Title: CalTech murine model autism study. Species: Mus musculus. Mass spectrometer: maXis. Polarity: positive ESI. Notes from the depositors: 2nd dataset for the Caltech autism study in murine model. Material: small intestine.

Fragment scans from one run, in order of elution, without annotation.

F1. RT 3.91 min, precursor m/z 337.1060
151.0043 5
161.0201 4
163.0124 7
193.0014 13
209.0181 4
219.0400 9
229.0931 5
236.8712 6
263.0138 5
264.9907 7
265.0582 5
266.0115 6
270.8998 4
276.1537 5
280.0164 5
281.9095 4
294.0742 5
296.0031 4
311.9803 5
331.1753 4
334.0497 4
337.1064 100

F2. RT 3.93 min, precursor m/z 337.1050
128.0329 9
167.0256 10
168.0891 11
196.0968 9
196.9530 18
212.0023 14
221.9901 10
242.9454 11
250.0102 13
253.1872 10
259.9442 13
280.9388 10
287.9647 16
290.9826 11
295.9581 9
299.0463 10
309.0323 14
312.9919 12
317.1348 10
335.0779 8
335.1203 9
337.1071 100

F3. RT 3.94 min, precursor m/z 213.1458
125.9846 13
129.9302 5
130.9985 3
132.9647 6
137.0987 7
143.9958 12
162.0157 10
169.9487 5
182.0217 7
185.0258 6
190.0003 9
190.9671 8
196.1271 5
206.9570 11
213.1471 100

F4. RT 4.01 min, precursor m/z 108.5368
77.0019 55
87.0055 100
94.0250 57
96.0085 47

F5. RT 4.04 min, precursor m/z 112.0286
84.0152 11
88.0239 14
93.0200 28
96.9960 12
97.0135 8
98.9507 7
99.0238 13
100.0125 44
108.9576 6
110.0178 12
112.0284 100

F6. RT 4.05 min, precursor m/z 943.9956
83.0239 20
120.0831 13
136.0787 18
165.1077 19
195.1177 18
269.1959 13
394.0409 21
519.7860 19
530.4930 18
535.8317 13
554.9502 13
558.8068 14
562.8240 21
696.3011 18
709.9672 14
728.3682 14
745.9594 20
849.0163 14
925.9151 14
939.9017 17
942.1348 19
943.9874 100

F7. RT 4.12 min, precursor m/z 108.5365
87.0014 27
90.9028 8
93.6290 17
96.0094 30
98.4442 7
98.4794 6
98.5130 100
98.5855 5
98.6145 9
98.6616 8

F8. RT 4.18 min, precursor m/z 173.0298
90.9053 10
103.9997 11
125.9658 7
128.9872 5
132.0017 22
133.9211 8
148.9846 16
149.9431 23
150.0151 100
167.9538 12
167.9845 10
169.9994 12
173.0304 17

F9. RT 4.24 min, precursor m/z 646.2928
178.0831 5
391.2003 4
420.4948 4
426.0808 4
472.1966 5
498.2000 4
500.2204 11
502.2393 4
514.8949 5
518.2206 4
523.8629 4
536.2283 9
537.2466 7
544.0251 4
554.1659 8
554.2459 100
555.2462 31
556.2492 13
558.2454 5
572.2394 9
577.2676 5
646.2955 4

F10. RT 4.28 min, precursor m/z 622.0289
125.9820 2
203.0377 2
232.9245 3
247.9245 2
269.9395 4
287.9440 4
289.9458 5
290.0244 2
290.9280 2
331.9666 2
332.9477 3
336.8856 2
413.9871 3
455.9853 3
463.0187 2
477.9723 2
483.9807 2
527.8589 3
538.8701 3
540.0092 7
540.9901 2
622.0290 100

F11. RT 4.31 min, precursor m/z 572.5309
121.0648 9
131.0043 16
135.0098 12
149.0149 12
150.0166 8
155.0804 12
182.9520 8
217.9920 9
246.9193 8
311.9502 11
321.9413 9
335.0001 11
380.9654 10
424.0141 8
469.0088 10
511.7328 11
512.1060 8
524.0192 8
526.5078 100
527.0007 14
528.5078 8
570.2034 12

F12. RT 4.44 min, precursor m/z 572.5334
100.9953 13
149.0155 23
165.9516 10
232.9650 10
247.0011 8
312.0611 16
366.9257 12
401.3862 9
403.8712 10
428.9484 9
434.9369 9
438.4619 9
451.9650 8
455.9401 10
480.5739 8
491.0977 9
507.5022 9
526.4279 11
526.5073 100
527.0037 19
528.2245 10
528.5024 9

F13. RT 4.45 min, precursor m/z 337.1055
173.9738 9
191.1043 7
193.9961 11
219.1756 9
222.8952 9
225.1567 12
228.1152 12
232.9758 8
254.8813 8
256.0025 8
258.8527 8
259.0125 11
260.9159 7
261.0943 9
269.0901 9
273.1925 7
280.1960 7
312.9731 9
337.1057 100

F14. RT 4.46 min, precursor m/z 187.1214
84.9580 7
85.1001 9
98.9729 5
115.0481 8
122.0262 17
144.9835 7
163.0027 16
163.9360 5
165.0034 6
168.9726 9
177.0261 8
181.1255 6
181.9510 9
183.0127 9
187.1232 100

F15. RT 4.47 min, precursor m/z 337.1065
81.0324 9
112.9865 6
149.0144 15
210.0424 11
210.9994 8
244.9412 11
253.0677 10
262.9987 10
275.0104 5
281.9442 9
290.9246 7
296.9967 10
315.0028 9
319.0000 6
321.0027 6
330.9218 8
335.2358 8
337.1043 100

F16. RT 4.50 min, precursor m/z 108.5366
96.0090 47
96.5111 17
97.5141 22
97.7702 11
98.5122 100

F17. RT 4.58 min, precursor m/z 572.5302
149.0153 19
185.0226 13
192.8881 11
250.9107 10
281.0436 9
286.9190 10
311.9646 9
328.9798 10
339.1184 10
371.9529 10
399.3783 11
428.9720 10
445.4759 13
445.9527 10
453.9529 9
489.4836 19
518.6100 16
526.4991 100
537.9911 9
546.7036 12
566.9810 17
571.0115 9

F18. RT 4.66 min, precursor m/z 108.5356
84.0141 57
86.0077 52
87.0054 100
93.0532 37
96.0119 83
96.0289 80
96.0656 18

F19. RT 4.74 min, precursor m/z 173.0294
88.0128 10
90.9036 6
104.0069 6
115.0362 12
128.9975 8
131.9299 18
132.0058 7
133.9299 8
136.9297 8
143.0417 11
149.0131 7
149.9430 8
150.0145 100
154.9420 20
167.0196 6
168.0326 13

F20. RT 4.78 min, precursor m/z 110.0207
86.0057 11
87.0048 100
96.0113 49
100.0274 25
103.0232 20
108.0203 30

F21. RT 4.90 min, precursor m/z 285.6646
149.0530 18
206.1119 20
214.1174 18
215.1217 71
216.1207 18
219.0408 17
221.8405 20
224.1259 100
225.0902 25
233.1303 53
240.0042 17
242.1364 38
251.1404 18
253.1043 26
254.9875 18
260.1415 18
263.1506 47
263.3034 21
263.3306 25
272.1557 46
274.1532 54
275.1649 26

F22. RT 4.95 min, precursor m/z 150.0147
108.9133 14
110.9738 13
121.0321 11
122.0182 10
126.9762 10
127.0021 8
128.0240 17
132.0141 20
139.0500 15
145.0711 10
146.0253 13
147.0642 16
147.9810 16
150.0155 100

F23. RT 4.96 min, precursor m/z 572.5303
112.9882 13
244.9413 15
249.9641 12
330.9577 12
413.9604 12
429.4037 16
434.9451 17
453.5240 13
460.0105 18
460.5144 13
478.0840 14
482.9822 13
485.9260 16
488.8523 12
496.9327 13
505.1841 15
509.9134 16
526.5115 100
527.0121 42
535.5540 13
539.5091 13
550.4625 14

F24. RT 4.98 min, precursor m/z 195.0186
112.9921 36
130.9995 45
135.0438 100
136.0489 29
152.9695 30
156.9993 55
162.0035 33
167.1853 51
170.9453 37
171.0048 38
178.0083 38
184.0177 29
185.0217 32

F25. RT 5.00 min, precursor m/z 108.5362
87.0053 41
90.9030 26
94.0129 45
96.0096 100
105.0279 43

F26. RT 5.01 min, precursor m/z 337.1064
93.0689 6
120.9620 6
131.0019 12
138.9579 7
141.0716 7
145.1020 6
149.0082 8
161.1011 6
205.1146 6
237.9795 8
251.1022 6
257.0116 6
259.0186 10
263.0143 6
271.9280 6
274.9749 7
280.9958 8
309.9181 8
330.9117 6
335.0885 6
335.2185 10
337.1049 100

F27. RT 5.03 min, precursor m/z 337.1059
93.0735 5
167.0120 5
168.9806 6
185.9963 6
188.9271 7
189.0388 8
194.9492 5
224.9353 5
231.0240 6
241.0130 7
247.0827 6
248.0060 7
259.0031 6
260.9683 8
268.9593 5
272.9797 7
283.0365 8
290.0372 7
312.0815 6
317.1904 6
328.2310 7
337.1010 100

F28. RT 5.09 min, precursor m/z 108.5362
81.0670 31
86.0057 53
87.0012 100
96.0087 88

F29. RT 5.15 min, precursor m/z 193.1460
82.0643 53
83.0725 100
84.0150 10
84.0795 27
100.0758 11
112.0310 9
113.9924 9
121.0227 8
139.0175 8
139.0753 8
148.0738 8
157.0752 20
159.0721 10
160.0605 8
161.0634 10
163.0439 9
165.0722 8
167.0188 8
170.0825 11
182.9877 9
184.1190 8
185.0203 10

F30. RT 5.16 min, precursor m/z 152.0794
99.0335 27
110.0124 32
129.0596 37
133.0626 18
138.0683 20
140.9097 16
141.0511 9
150.0466 22
150.0772 100
152.0783 34

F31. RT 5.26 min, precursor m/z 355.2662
85.0745 6
107.0872 7
147.1170 8
157.1024 7
171.1186 11
173.1321 6
175.1511 6
187.1478 7
189.1300 8
199.1487 6
202.0366 6
209.1544 6
211.1428 7
225.1697 7
241.1952 8
245.1514 9
254.2012 8
297.0951 6
314.2205 6
325.0160 6
346.1019 8
355.2664 100

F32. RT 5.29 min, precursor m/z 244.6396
79.0526 5
133.0657 5
157.1055 4
163.0249 4
169.0657 9
170.0764 17
177.0531 5
177.0839 5
182.9513 4
183.0850 4
185.1379 5
197.1030 19
203.0966 5
205.0812 6
206.1133 6
211.1163 4
215.1190 29
224.0912 7
224.1254 64
225.1197 5
233.1295 100
242.1381 72

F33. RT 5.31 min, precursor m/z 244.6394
93.0688 6
122.0980 7
133.0987 6
135.1154 8
153.0694 10
162.0143 8
163.0445 6
168.0857 7
169.0711 7
176.0902 10
187.9098 7
197.0744 6
201.0946 6
210.1830 7
211.1204 8
215.1237 7
220.1214 7
224.1248 38
227.1322 9
229.0020 7
233.1312 100
242.1372 91

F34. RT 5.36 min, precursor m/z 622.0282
123.0132 4
208.9724 4
227.9501 4
244.9258 4
267.9393 4
269.9391 7
270.0080 4
285.9495 10
287.9612 4
351.9638 4
354.9654 6
379.3856 6
388.8661 4
412.1730 4
429.8684 4
455.9679 4
484.2972 5
493.3678 5
534.1088 4
539.9979 4
558.0254 5
622.0292 100

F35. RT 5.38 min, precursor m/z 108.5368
87.0039 92
96.0251 63
105.0173 100

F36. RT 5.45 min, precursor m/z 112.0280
88.0232 18
92.8999 9
93.0225 6
97.0088 38
97.0281 28
98.0298 20
99.0210 33
99.9428 15
100.0303 16
106.0142 22
109.0331 22
112.0297 100

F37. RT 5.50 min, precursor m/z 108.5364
86.0077 20
87.0038 100
95.0097 20
96.0094 16
98.0190 19
99.0065 17

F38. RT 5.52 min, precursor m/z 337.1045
105.0216 10
125.0386 11
129.0666 10
136.9135 10
152.0714 9
176.0159 14
193.9998 9
197.9748 16
210.8683 10
215.1761 8
235.1392 14
250.0162 6
255.1754 10
270.9962 14
271.8953 10
289.0652 21
299.1935 6
300.0871 6
307.0198 6
319.3134 9
332.2158 10
337.1036 100

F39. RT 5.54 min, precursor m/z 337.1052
100.1118 10
168.9629 11
171.0487 11
177.9726 11
185.0972 10
189.0217 11
217.0115 12
234.9641 8
243.0044 13
244.8917 9
254.8695 14
263.1675 9
276.8881 8
277.0097 12
294.0977 8
299.2000 10
308.0102 12
314.9151 10
319.2777 9
331.2121 10
335.2088 16
337.1068 100

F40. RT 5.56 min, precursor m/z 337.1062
105.0337 9
114.9538 9
133.0947 7
155.0296 9
180.0943 12
192.0627 9
212.9398 13
225.1287 11
228.9642 12
232.9351 12
248.9635 7
250.1925 6
250.9498 9
252.0021 11
256.0079 12
262.9931 9
275.0990 13
299.2021 15
317.2180 12
319.9452 10
331.1961 11
337.1081 100

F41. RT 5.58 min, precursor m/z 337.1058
81.0670 10
127.0100 6
159.9284 9
166.9615 8
186.9717 7
187.9836 10
196.9019 7
233.9602 7
238.9624 8
249.8448 10
254.9668 7
269.7067 15
271.9458 11
287.9759 10
303.0299 11
313.9908 7
317.9875 7
331.1068 8
331.2201 7
335.2165 11
335.2363 9
337.1051 100

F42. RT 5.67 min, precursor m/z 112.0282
81.0087 10
88.0027 15
88.0247 9
90.0108 10
93.0217 39
93.0703 5
97.0099 13
97.0286 29
98.0068 4
99.0205 9
100.0314 9
100.9589 7
109.0357 6
110.0163 20
112.0282 100

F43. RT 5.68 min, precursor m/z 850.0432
129.1113 16
202.9562 11
214.0923 16
258.1304 11
327.9625 11
371.9518 11
428.3954 13
479.9839 19
515.9302 11
565.3918 13
622.7246 12
650.8642 11
718.8420 10
729.8560 10
807.9955 100
809.0027 19
845.9661 14
846.0832 15
846.7824 12
846.8313 13
848.0311 10
850.0541 42

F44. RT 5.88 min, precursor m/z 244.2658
105.0311 6
133.9824 12
169.0245 6
187.0654 8
188.9841 10
195.0531 8
225.1641 7
226.2504 6
242.2872 12
244.2641 100

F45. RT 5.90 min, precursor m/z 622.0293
120.0012 4
159.0335 4
227.9285 4
243.9391 3
245.9426 7
248.9147 4
254.8962 3
261.9525 4
269.9394 4
290.9285 4
291.9380 4
293.9843 4
371.9669 3
411.9898 4
446.8597 4
475.9850 4
498.4748 4
540.0057 6
558.0157 5
560.0399 4
579.9136 4
622.0283 100

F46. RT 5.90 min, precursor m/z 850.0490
197.0089 7
336.9432 7
340.9346 8
372.7343 7
426.2444 7
432.8883 7
438.7905 7
470.9381 7
518.8939 7
578.2559 8
644.2170 7
652.5633 7
680.1260 8
701.1154 9
706.4280 7
742.8936 8
807.9351 13
807.9948 100
809.0057 17
824.0383 7
831.3779 18
840.4089 12

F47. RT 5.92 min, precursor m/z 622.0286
125.9963 2
147.0443 3
164.9551 2
245.9359 2
263.9482 3
289.9412 3
329.9525 4
338.1295 2
359.9212 2
370.0005 4
395.9659 5
413.9762 2
446.9684 3
466.3089 3
477.0104 2
477.9917 7
479.3997 3
484.0018 2
524.9876 3
540.0010 3
556.4910 3
622.0314 100

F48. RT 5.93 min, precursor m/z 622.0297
146.0040 2
195.0903 2
222.0175 2
247.9377 7
269.9973 2
289.9408 2
311.9521 5
312.9762 2
329.9079 2
331.9599 3
347.1645 2
386.6792 2
413.9771 6
423.3474 3
430.4386 2
455.9862 4
456.0724 2
475.9966 2
500.9392 2
532.5290 3
540.0229 8
622.0299 100

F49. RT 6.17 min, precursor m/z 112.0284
78.9805 11
84.0144 20
88.0072 20
88.0267 31
93.0210 46
97.0103 22
97.0286 35
99.0090 20
100.0159 25
100.0363 23
109.0210 20
110.0393 20
112.0294 100

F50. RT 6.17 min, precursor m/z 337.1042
84.9644 12
167.0226 10
180.9536 11
220.9668 7
233.9904 15
247.0448 7
277.0136 8
284.0909 7
285.9504 8
288.9716 9
306.9760 7
309.0912 9
319.2850 9
321.2148 8
321.3138 8
327.8884 7
330.9691 14
331.2169 8
332.2225 8
334.9583 8
335.2098 12
337.1048 100

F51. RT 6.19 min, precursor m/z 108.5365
78.0007 34
87.0030 45
95.0314 31
96.0075 100
96.8622 18
98.9882 30

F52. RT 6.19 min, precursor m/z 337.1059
121.0972 9
158.9840 7
172.9574 9
175.0226 8
237.0032 8
240.8824 9
242.0315 7
254.2061 8
258.9822 9
262.0612 7
263.0049 10
265.9952 8
268.9040 11
278.9434 9
286.9920 11
290.9271 14
293.9491 8
295.2053 9
305.9139 14
329.1620 7
335.2213 8
337.1081 100

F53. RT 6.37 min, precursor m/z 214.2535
84.9597 12
102.9750 6
150.8931 6
154.9427 8
158.9275 6
162.0053 10
167.9336 9
167.9537 9
190.9617 4
193.0013 6
202.0878 6
214.2551 100

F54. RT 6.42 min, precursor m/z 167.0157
84.9599 100
102.9694 27
125.9922 15
130.9887 7
131.0031 9
138.9938 13
143.9934 30
145.0023 9
149.0153 13
162.0067 25
163.0044 15

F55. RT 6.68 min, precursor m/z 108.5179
86.0053 9
87.0046 100
96.0084 72
98.0135 11

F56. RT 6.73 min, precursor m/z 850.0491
120.0798 11
135.0069 12
174.1255 10
213.0924 11
221.1804 10
301.1047 13
351.1166 10
416.0155 11
457.5330 13
486.1712 12
527.0002 11
548.9179 11
563.9667 11
567.9773 11
629.0838 13
675.9826 12
711.3181 11
784.4321 10
807.9920 100
808.9877 34
848.2643 13
850.0536 61

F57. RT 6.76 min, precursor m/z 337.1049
89.0594 9
136.9312 15
140.0654 8
141.9883 11
152.0829 11
169.0229 10
176.9892 14
195.1285 12
203.9971 15
207.1003 8
236.0023 9
246.9879 11
276.8624 9
287.2018 9
291.1197 11
294.8818 11
311.9988 14
319.6828 14
330.0576 9
331.3796 9
335.2096 9
337.1024 100

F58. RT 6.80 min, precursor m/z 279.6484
80.0587 58
83.0780 45
90.9775 47
105.0603 60
106.0530 44
108.0869 40
163.1195 42
167.0460 64
172.9559 49
181.0283 56
183.9132 42
184.0703 67
187.0857 51
205.0018 53
214.9985 58
216.9746 100
225.0688 53
233.0042 56
238.8475 42
240.0996 64
246.9976 53
270.1530 49

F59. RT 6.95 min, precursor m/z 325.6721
88.0207 32
97.0260 23
100.9911 22
105.0939 29
162.9459 21
167.0215 22
167.0457 56
173.9906 22
184.0737 54
210.9705 23
214.9660 26
239.9851 21
261.2168 21
263.0102 30
278.3478 34
279.1134 45
280.0580 34
280.1486 100
284.2685 26
289.1563 77
300.1619 33
317.1758 23

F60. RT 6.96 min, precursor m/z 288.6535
93.0711 28
104.1056 42
107.0905 22
123.0139 26
125.0020 19
140.0654 17
184.0715 100
184.1739 22
193.0555 22
198.9677 34
201.9892 25
209.0369 31
210.9431 18
214.9380 22
228.9897 34
240.1049 46
256.0778 19
257.0941 31
260.1033 36
273.7852 26
280.1470 25
286.9881 31

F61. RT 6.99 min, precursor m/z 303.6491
79.0549 52
107.0718 66
110.0377 39
110.0623 39
134.9919 77
159.0494 70
184.0770 55
197.0509 45
212.0122 50
213.9841 36
217.0029 59
225.9809 57
227.1105 68
233.9129 68
238.9711 57
241.1510 55
243.1174 75
250.1648 61
270.2101 36
271.0982 100
284.1614 61
288.9066 50

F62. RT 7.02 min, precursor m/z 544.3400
85.1022 7
86.0990 7
104.1051 13
125.0014 7
146.9861 6
149.0086 7
167.0240 7
184.0713 81
185.0762 7
387.9227 8
408.7611 7
483.2549 8
498.4972 35
507.5009 22
508.0018 9
516.5070 16
519.0110 21
519.5013 8
526.5077 12
527.0186 7
542.3265 8
544.3448 100

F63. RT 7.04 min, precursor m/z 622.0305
211.9339 4
234.8959 6
248.9713 7
265.9412 5
269.9126 4
287.9520 9
288.9313 8
331.9550 7
332.9298 4
353.1027 5
393.9700 12
404.9573 5
455.7635 4
475.9954 4
519.9641 4
520.0126 5
540.0034 6
540.9759 5
558.0205 6
574.9130 5
575.1490 5
622.0298 100
